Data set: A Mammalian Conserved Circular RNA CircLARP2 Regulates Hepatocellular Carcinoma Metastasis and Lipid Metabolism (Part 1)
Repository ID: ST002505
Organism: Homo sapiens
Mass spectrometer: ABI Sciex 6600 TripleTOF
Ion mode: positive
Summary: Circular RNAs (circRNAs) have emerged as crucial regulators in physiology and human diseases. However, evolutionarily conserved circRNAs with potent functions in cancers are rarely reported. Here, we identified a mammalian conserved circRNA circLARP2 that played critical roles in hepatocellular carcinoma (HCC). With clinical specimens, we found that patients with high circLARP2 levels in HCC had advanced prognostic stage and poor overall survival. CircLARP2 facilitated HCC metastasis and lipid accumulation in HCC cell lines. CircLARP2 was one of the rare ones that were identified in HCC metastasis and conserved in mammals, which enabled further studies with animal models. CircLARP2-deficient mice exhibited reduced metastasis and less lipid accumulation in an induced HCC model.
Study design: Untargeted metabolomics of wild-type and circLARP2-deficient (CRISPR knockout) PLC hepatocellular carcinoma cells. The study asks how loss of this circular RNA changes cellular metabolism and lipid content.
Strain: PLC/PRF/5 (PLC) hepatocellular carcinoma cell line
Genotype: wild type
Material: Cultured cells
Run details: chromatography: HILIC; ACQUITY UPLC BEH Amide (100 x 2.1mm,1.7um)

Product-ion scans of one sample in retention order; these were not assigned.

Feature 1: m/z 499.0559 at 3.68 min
dominant (above 50% of base peak): 181.040
major (20-50%): 88.064, 177.031, 196.066, 230.043

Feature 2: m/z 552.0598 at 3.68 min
dominant (above 50% of base peak): 105.091, 177.035, 179.038, 285.048, 336.052, 338.054, 340.044, 391.060, 393.047, 393.069, 444.052, 448.047, 499.072
major (20-50%): 71.036, 232.051, 283.047, 336.073, 338.080, 342.034, 389.059, 444.076, 446.038, 497.077, 499.034, 499.091, 501.048, 501.073
minor (5-20%): 73.033, 88.061, 90.060, 141.063, 143.062, 196.066, 230.045, 284.038, 286.038

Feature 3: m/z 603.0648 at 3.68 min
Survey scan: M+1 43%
dominant (above 50% of base peak): 283.051, 336.039
major (20-50%): 83.086, 265.250, 284.048, 285.053, 337.063, 444.040, 585.222

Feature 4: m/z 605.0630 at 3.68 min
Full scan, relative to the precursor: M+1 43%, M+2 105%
dominant (above 50% of base peak): 284.050, 285.053, 338.059, 339.052
major (20-50%): 283.035, 287.049, 336.039, 336.073, 337.050, 340.039, 389.031, 497.061

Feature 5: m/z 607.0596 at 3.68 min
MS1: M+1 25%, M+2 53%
dominant (above 50% of base peak): 340.054
major (20-50%): 179.045, 285.053, 339.060, 340.041
minor (5-20%): 177.028, 232.042, 284.045, 336.050, 393.036, 444.088, 497.043, 501.051

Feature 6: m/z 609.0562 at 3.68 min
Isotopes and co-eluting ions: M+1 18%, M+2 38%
dominant (above 50% of base peak): 232.046, 287.030, 340.036, 393.038, 582.279

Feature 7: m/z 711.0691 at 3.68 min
dominant (above 50% of base peak): 338.049, 391.052
major (20-50%): 336.052, 340.049, 389.051, 393.050, 444.040, 444.085, 446.050
minor (5-20%): 283.066, 285.041, 336.068, 340.067, 390.055, 392.050, 392.064, 393.080, 442.061, 446.032, 446.092
trace (below 5%): 285.027, 353.079, 355.072, 390.066, 443.031, 445.056, 497.043, 499.053, 499.081, 709.070

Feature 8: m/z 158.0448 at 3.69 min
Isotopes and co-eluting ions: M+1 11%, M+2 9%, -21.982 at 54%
dominant (above 50% of base peak): 72.081
major (20-50%): 70.064, 130.067

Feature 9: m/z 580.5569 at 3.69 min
dominant (above 50% of base peak): 120.074, 246.133, 285.045, 299.127, 371.118, 376.203, 395.345

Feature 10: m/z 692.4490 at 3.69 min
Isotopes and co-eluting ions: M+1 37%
dominant (above 50% of base peak): 184.068, 692.446
minor (5-20%): 86.097, 184.093

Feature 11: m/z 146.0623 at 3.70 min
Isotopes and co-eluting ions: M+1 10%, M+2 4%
dominant (above 50% of base peak): 61.011, 146.066
major (20-50%): 72.078, 75.021, 84.079, 94.059, 104.042

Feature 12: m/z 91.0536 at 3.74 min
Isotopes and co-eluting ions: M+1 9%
dominant (above 50% of base peak): 65.042, 91.058
minor (5-20%): 41.040, 51.028, 62.016, 63.025
trace (below 5%): 50.020

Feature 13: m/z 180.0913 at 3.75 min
dominant (above 50% of base peak): 60.988, 91.051, 134.101
major (20-50%): 45.032, 56.046, 70.026, 76.002, 93.061, 94.066, 106.063, 116.031, 118.067, 138.026, 138.074, 162.078, 163.035, 165.058

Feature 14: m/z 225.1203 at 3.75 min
dominant (above 50% of base peak): 137.077
major (20-50%): 92.058, 120.052, 136.074
minor (5-20%): 91.051, 119.049, 123.041, 124.047, 148.045, 166.056
trace (below 5%): 95.045

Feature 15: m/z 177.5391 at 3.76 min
dominant (above 50% of base peak): 115.064, 117.056, 132.078, 160.072
major (20-50%): 56.047, 58.993, 62.991, 72.084, 89.002, 91.047, 114.036, 119.046, 136.071, 160.088

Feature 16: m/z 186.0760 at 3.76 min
dominant (above 50% of base peak): 55.053
major (20-50%): 69.026, 81.033, 81.067, 84.034, 96.040, 112.071, 122.058, 126.047, 138.058, 144.061

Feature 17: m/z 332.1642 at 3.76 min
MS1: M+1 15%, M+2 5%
dominant (above 50% of base peak): 97.010, 137.094, 154.124, 212.113, 229.151
major (20-50%): 86.005, 109.101, 119.084, 169.068, 184.139, 195.088, 332.166
minor (5-20%): 67.052, 69.069, 76.020, 86.100, 91.052, 93.075, 95.084, 97.063, 111.084, 113.007, 116.017, 135.082, 143.024, 144.012, 151.059, 166.130, 171.145, 177.074, 178.125, 179.047, 189.030, 230.124, 240.106, 298.110

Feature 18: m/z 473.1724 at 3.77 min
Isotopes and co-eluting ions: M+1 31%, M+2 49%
dominant (above 50% of base peak): 381.156

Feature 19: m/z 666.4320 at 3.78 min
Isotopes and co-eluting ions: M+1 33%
dominant (above 50% of base peak): 184.074, 666.441
trace (below 5%): 86.097

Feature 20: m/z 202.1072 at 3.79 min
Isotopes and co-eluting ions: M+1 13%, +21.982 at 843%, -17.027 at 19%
dominant (above 50% of base peak): 72.078, 85.031
major (20-50%): 68.047, 74.022, 130.060

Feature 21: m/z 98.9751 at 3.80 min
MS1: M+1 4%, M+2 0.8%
dominant (above 50% of base peak): 54.986, 55.052, 81.050, 82.062, 82.071
major (20-50%): 42.031, 56.966, 81.043

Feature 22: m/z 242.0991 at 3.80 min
dominant (above 50% of base peak): 100.957, 224.087
major (20-50%): 86.096, 118.937, 130.057, 137.079, 166.063

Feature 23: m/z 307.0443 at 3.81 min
dominant (above 50% of base peak): 87.098
major (20-50%): 86.092, 131.061, 132.099, 150.057, 160.101, 225.104, 290.098

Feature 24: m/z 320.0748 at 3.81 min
dominant (above 50% of base peak): 44.049, 93.064, 99.007, 164.045, 242.083, 244.077

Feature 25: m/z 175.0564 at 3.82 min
dominant (above 50% of base peak): 70.066
major (20-50%): 88.021, 130.064
minor (5-20%): 60.050, 60.060, 69.067, 71.048, 73.084, 77.037, 81.038, 84.088, 88.044, 92.903, 97.028, 104.999, 109.087, 130.094, 132.049, 133.922, 157.067

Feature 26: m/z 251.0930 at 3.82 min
dominant (above 50% of base peak): 88.021
minor (5-20%): 59.046, 86.096, 98.986, 106.047, 135.023, 150.052

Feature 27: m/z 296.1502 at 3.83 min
dominant (above 50% of base peak): 46.065
minor (5-20%): 85.024, 99.076, 106.047, 149.018, 152.055

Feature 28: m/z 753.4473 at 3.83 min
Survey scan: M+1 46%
dominant (above 50% of base peak): 184.070, 753.437
major (20-50%): 675.461
minor (5-20%): 666.394, 675.424, 675.512, 709.426, 709.448, 709.482, 751.117
trace (below 5%): 616.395, 707.245, 709.512

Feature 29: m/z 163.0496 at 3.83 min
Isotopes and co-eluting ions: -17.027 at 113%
dominant (above 50% of base peak): 135.051
major (20-50%): 44.050, 68.017, 91.052, 108.042

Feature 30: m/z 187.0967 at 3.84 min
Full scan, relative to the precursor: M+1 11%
dominant (above 50% of base peak): 81.042
major (20-50%): 81.050, 104.038

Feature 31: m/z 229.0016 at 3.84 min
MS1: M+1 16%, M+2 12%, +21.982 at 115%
dominant (above 50% of base peak): 183.093
major (20-50%): 70.068, 183.082
minor (5-20%): 68.048, 74.934, 91.056, 98.959, 115.960, 126.037, 128.982, 139.017

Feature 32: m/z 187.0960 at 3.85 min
dominant (above 50% of base peak): 81.042
major (20-50%): 56.048, 85.034, 104.041, 159.055, 159.073, 170.064, 170.075

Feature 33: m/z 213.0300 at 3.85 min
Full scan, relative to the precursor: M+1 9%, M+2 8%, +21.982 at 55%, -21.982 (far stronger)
dominant (above 50% of base peak): 69.066, 89.019

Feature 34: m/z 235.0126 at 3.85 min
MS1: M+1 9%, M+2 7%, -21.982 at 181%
dominant (above 50% of base peak): 99.011, 157.074
major (20-50%): 57.070, 58.027, 75.050, 86.009, 86.020, 86.095, 100.013, 100.024, 114.033, 119.998, 131.987, 131.997, 156.060, 189.014, 205.980, 205.998

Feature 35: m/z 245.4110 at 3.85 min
dominant (above 50% of base peak): 85.026, 85.033, 114.039
major (20-50%): 86.062, 112.047, 142.037

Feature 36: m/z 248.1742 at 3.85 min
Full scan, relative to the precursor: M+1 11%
dominant (above 50% of base peak): 85.025, 86.032, 87.035
minor (5-20%): 60.080
trace (below 5%): 42.034, 85.060, 86.072, 136.059, 144.105, 145.105, 146.111, 248.177

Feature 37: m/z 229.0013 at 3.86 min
dominant (above 50% of base peak): 183.080
major (20-50%): 55.054, 67.056, 70.068, 95.080, 97.993, 115.961, 139.022, 142.071, 146.054, 164.993, 184.072

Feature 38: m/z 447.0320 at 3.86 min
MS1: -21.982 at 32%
dominant (above 50% of base peak): 235.014
major (20-50%): 447.027
minor (5-20%): 256.998
trace (below 5%): 183.143, 189.035, 205.976

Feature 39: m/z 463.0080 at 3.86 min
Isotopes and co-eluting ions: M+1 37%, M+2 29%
dominant (above 50% of base peak): 250.983
minor (5-20%): 235.023, 342.024, 463.006
trace (below 5%): 70.063, 341.009, 373.043, 430.078

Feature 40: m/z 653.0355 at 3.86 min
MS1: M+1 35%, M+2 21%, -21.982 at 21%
dominant (above 50% of base peak): 462.994
major (20-50%): 440.984, 441.025, 463.027
minor (5-20%): 184.061, 185.084, 235.016, 441.037, 651.048
